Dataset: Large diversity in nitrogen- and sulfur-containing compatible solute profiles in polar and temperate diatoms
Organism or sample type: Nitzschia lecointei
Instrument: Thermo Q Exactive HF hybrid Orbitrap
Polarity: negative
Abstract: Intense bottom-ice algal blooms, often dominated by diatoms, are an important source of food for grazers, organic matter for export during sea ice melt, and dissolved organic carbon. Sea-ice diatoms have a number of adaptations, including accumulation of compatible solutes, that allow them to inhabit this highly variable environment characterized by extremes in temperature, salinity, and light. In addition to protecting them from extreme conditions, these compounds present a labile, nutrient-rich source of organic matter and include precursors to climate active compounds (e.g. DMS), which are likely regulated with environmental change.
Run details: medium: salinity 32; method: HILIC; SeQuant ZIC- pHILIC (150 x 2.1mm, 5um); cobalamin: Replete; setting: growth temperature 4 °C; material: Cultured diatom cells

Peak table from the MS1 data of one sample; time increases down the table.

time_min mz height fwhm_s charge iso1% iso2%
11.79 100.039 1.0e5 7 - - -
11.80 65.013 7.0e5 5 - - -
11.80 92.024 6.7e5 6 - - -
11.80 77.053 6.1e5 10 - - -
11.80 148.051 5.9e5 6 - - -
11.80 82.040 5.5e5 6 - - -
11.80 68.013 5.4e5 8 - - -
11.80 136.051 5.3e5 10 - - -
11.80 163.062 4.9e5 11 - - -
11.80 118.040 4.8e5 5 - - -
11.80 171.067 4.8e5 6 - - -
11.80 134.035 4.6e5 5 - - -
11.80 150.066 4.3e5 5 - - -
11.80 66.009 4.2e5 9 - - -
11.80 81.045 3.9e5 12 - - -
11.80 123.055 3.7e5 16 - - -
11.80 162.067 2.8e5 5 - - -
11.80 189.078 2.7e5 16 - - -
11.80 111.055 2.5e5 16 - - -
11.80 93.008 2.3e5 8 - - -
11.80 172.062 2.0e5 7 - - -
11.80 97.040 1.9e5 7 - - -
11.80 134.071 1.7e5 7 - - -
11.80 149.046 1.7e5 7 - - -
11.80 111.019 1.4e5 10 - - -
11.82 73.028 3.3e5 14 - - -
11.82 61.027 3.2e5 23 - - -
11.82 487.131 1.3e5 6 - - -
11.82 147.018 1.1e5 6 - - -
11.83 60.967 6.1e5 6 - - -
11.83 214.081 2.7e5 8 - - -
11.83 181.014 2.7e5 9 - - -
11.83 102.027 2.7e5 10 - - -
11.83 120.037 1.5e5 11 - - -
11.83 115.039 9.9e4 6 - - -
11.85 99.008 1.4e5 13 - - -
11.85 169.992 1.3e5 9 - - -
11.85 273.039 9.1e4 12 - - -
11.86 61.017 6.7e5 4 - - -
11.86 130.040 5.1e5 9 - - -
11.86 131.035 4.9e5 10 - - -
11.86 124.051 2.9e5 14 - - -
11.86 341.109 1.7e5 29 - - -
11.86 166.014 1.5e5 10 - - -
11.86 87.019 1.3e5 18 - - -
11.88 84.008 1.8e5 13 - - -
11.88 195.030 1.4e5 9 - - -
11.88 143.107 1.3e5 31 - - -
11.88 164.035 1.3e5 7 - - -
11.88 100.039 9.9e4 5 - - -
11.90 61.017 6.5e5 6 - - -
11.90 227.450 1.9e5 53 - - -
11.90 148.952 1.0e5 29 - - -
11.91 137.940 1.0e5 7 - - -
11.93 404.105 2.2e5 14 - - -
11.93 276.989 1.4e5 6 - - -
11.93 87.044 1.2e5 13 - - -
11.94 76.990 1.3e5 21 - - -
11.96 75.993 1.1e5 7 - - -
11.99 154.011 3.5e5 30 - - -
11.99 202.073 1.3e5 8 - - -
12.01 132.983 8.0e4 11 - - -
12.01 89.023 7.7e4 4 - - -
12.02 113.023 2.2e5 41 - - -
12.02 191.019 1.4e5 13 - - -
12.02 116.933 1.0e5 6 - - -
12.02 284.137 9.6e4 8 - - -
12.04 174.088 1.7e5 12 - - -
12.04 141.001 1.4e5 54 - - -
12.04 180.958 1.3e5 13 - - -
12.04 103.003 1.2e5 7 - - -
12.07 336.168 3.7e5 15 - - -
12.07 60.979 2.9e5 22 - - -
12.07 64.000 1.6e5 27 - - -
12.07 274.105 1.5e5 12 - - -
12.09 131.082 2.6e5 12 - - -
12.09 115.075 1.2e5 23 - - -
12.10 172.957 5.5e5 33 - - -
12.10 82.029 4.3e5 11 - - -
12.10 389.080 3.9e5 14 - - -
12.10 60.958 1.6e5 9 - - -
12.10 177.040 8.2e4 7 - - -
12.12 87.019 1.1e5 12 - - -
12.13 189.078 2.1e5 7 - - -
12.13 172.062 9.8e4 6 - - -
12.15 65.013 6.6e5 7 - - -
12.15 134.035 4.6e5 6 - - -
12.15 133.051 2.8e5 10 - - -
12.15 193.035 2.3e5 17 - - -
12.15 194.035 2.0e5 19 - - -
12.15 149.046 1.8e5 8 - - -
12.15 121.040 1.8e5 7 - - -
12.15 138.066 1.7e5 8 - - -
12.15 177.078 1.6e5 6 - - -
12.15 108.019 1.6e5 7 - - -
12.15 190.073 1.5e5 6 - - -
12.15 99.019 1.5e5 22 - - -
12.15 90.009 1.5e5 7 - - -
12.15 97.040 9.4e4 8 - - -
12.17 256.068 3.4e5 11 - - -
12.17 92.049 2.6e5 44 - - -
12.17 96.969 2.4e5 18 - - -
12.17 647.204 2.1e5 9 - - -
12.17 233.052 2.1e5 16 - - -
12.18 119.024 7.9e4 14 - - -
12.20 229.048 3.4e5 11 - - -
12.21 323.029 7.1e5 12 - - -
12.21 387.151 2.4e5 10 - - -
12.21 215.053 1.9e5 18 - - -
12.21 231.045 1.3e5 12 - - -
12.21 255.034 1.2e5 11 - - -
12.23 87.044 1.4e5 7 - - -
12.25 60.869 6.3e5 65 - - -
12.25 346.056 1.4e5 11 - - -
12.25 195.076 1.1e5 14 - - -
12.26 227.452 2.2e5 40 - - -
12.26 171.011 1.7e5 75 - - -
12.26 78.958 1.2e5 26 - - -
12.28 145.051 6.2e5 7 - - -
12.28 148.051 4.0e5 14 - - -
12.28 82.040 3.7e5 7 - - -
12.28 243.018 3.4e5 19 - - -
12.28 95.024 3.0e5 5 - - -
12.28 107.024 2.7e5 8 - - -
12.28 110.035 2.5e5 10 - - -
12.28 111.055 2.5e5 19 - - -
12.28 189.078 2.0e5 5 - - -
12.28 177.078 1.7e5 11 - - -
12.28 399.047 1.4e5 9 - - -
12.28 116.933 1.0e5 7 - - -
12.30 171.067 3.9e5 6 - - -
12.33 103.003 3.0e5 19 - - -
12.33 168.042 2.5e5 20 - - -
12.33 80.916 1.0e5 6 - - -
12.34 61.027 2.7e5 27 - - -
12.34 157.012 1.2e5 14 - - -
12.38 115.039 8.2e4 8 - - -
12.39 97.040 1.1e5 12 - - -
12.41 120.056 6.3e5 6 - - -
12.41 131.035 5.6e5 4 - - -
12.41 130.040 4.7e5 7 - - -
12.41 133.051 4.5e5 6 - - -
12.41 118.040 4.5e5 6 - - -
12.41 157.051 4.1e5 6 - - -
12.41 115.003 3.2e5 16 - - -
12.41 162.067 2.0e5 12 - - -
12.41 172.062 1.8e5 5 - - -
12.41 93.008 1.7e5 17 - - -
12.41 137.035 1.5e5 16 - - -
12.42 60.947 3.1e5 44 - - -
12.42 213.074 2.5e5 13 - - -
12.42 132.983 1.4e5 28 - - -
12.44 61.017 6.9e5 8 - - -
12.44 210.059 3.0e5 40 - - -
12.44 147.029 1.2e5 4 - - -
12.44 206.163 9.1e4 8 - - -
12.46 320.140 1.9e5 11 - - -
12.46 100.039 7.7e4 9 - - -
12.47 100.985 2.6e5 30 - - -
12.47 61.010 1.9e5 29 - - -
12.47 162.959 1.1e5 23 - - -
12.49 61.027 3.2e5 13 - - -
12.49 76.990 1.4e5 18 - - -
12.50 74.993 7.1e5 100 - - -
12.50 80.964 7.1e5 195 - - -
12.50 112.998 1.5e5 64 - - -
12.50 415.195 1.2e5 8 - - -
12.52 194.905 2.6e5 59 - - -
12.52 180.958 2.4e5 33 - - -
12.52 87.044 1.3e5 5 - - -
12.54 244.142 4.2e5 14 - - -
12.54 214.081 2.3e5 42 - - -
12.54 504.166 1.9e5 13 - - -
12.54 156.942 1.7e5 40 - - -
12.54 728.734 1.0e5 7 - - -
12.55 61.005 2.6e5 11 - - -
12.55 144.056 1.5e5 10 - - -
12.55 216.089 1.0e5 7 - - -
12.55 283.637 9.9e4 13 - - -
12.57 351.042 1.4e5 9 - - -
12.58 503.163 4.8e5 30 - - -
12.58 131.035 4.3e5 14 - - -
12.58 160.051 1.2e5 9 - - -
12.60 60.979 4.4e5 12 - - -
12.60 61.027 3.1e5 11 - - -
12.60 189.051 9.6e4 13 - - -
12.62 215.074 3.3e5 55 - - -
12.62 75.008 2.3e5 82 - - -
12.62 420.083 1.7e5 11 - - -
12.62 143.107 1.5e5 11 - - -
12.62 188.939 1.3e5 6 - - -
12.62 91.021 1.2e5 5 - - -
12.63 200.986 4.2e5 11 - - -
12.66 90.970 6.8e5 80 - - -
12.66 66.009 2.7e5 7 - - -
12.66 125.035 1.6e5 17 - - -
12.66 346.056 1.0e5 14 - - -
12.66 108.056 1.0e5 9 - - -
12.68 145.051 5.6e5 11 - - -
12.68 92.024 4.5e5 11 - - -
